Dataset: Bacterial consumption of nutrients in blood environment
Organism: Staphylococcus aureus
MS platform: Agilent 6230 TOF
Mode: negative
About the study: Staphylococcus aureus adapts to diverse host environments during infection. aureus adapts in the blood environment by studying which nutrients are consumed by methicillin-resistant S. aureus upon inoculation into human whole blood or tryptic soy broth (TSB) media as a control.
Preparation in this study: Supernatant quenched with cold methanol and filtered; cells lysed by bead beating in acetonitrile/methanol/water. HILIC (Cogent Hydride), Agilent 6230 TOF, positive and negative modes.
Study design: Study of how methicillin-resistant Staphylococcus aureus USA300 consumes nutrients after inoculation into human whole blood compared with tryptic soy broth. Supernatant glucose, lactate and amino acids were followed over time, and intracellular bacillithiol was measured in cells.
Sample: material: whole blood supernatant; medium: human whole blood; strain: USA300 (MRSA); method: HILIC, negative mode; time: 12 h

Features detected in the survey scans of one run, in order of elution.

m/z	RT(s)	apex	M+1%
284.928	852	6.9e3	-
338.907	852	5.9e3	-
1021.645	853	1.2e4	-
334.923	853	1.0e4	-
90.132	854	1.6e4	-
128.967	854	1.6e4	-
284.932	854	8.2e3	-
466.875	854	6.2e3	-
1023.595	854	5.9e3	67
194.960	855	1.9e4	-
430.863	855	7.0e3	-
392.897	855	6.3e3	-
464.848	856	6.4e3	-
482.867	857	8.2e3	-
324.917	857	6.6e3	-
157.008	860	1.7e4	-
127.987	860	8.0e3	-
350.924	861	6.6e3	-
192.969	862	1.9e4	-
111.867	862	1.2e4	-
294.889	862	7.1e3	-
302.915	863	6.7e3	-
550.847	863	6.6e3	-
514.866	863	6.1e3	-
508.864	864	7.8e3	-
374.906	864	7.4e3	-
90.137	865	1.6e4	-
232.927	865	1.4e4	-
294.949	865	6.7e3	-
220.957	866	1.1e4	-
222.954	866	7.5e3	-
262.921	866	6.7e3	-
362.901	866	5.9e3	-
148.951	867	1.2e4	-
368.895	867	8.8e3	-
186.972	867	7.1e3	-
240.938	867	6.8e3	-
398.896	867	6.4e3	-
388.887	867	6.2e3	-
182.985	867	6.1e3	-
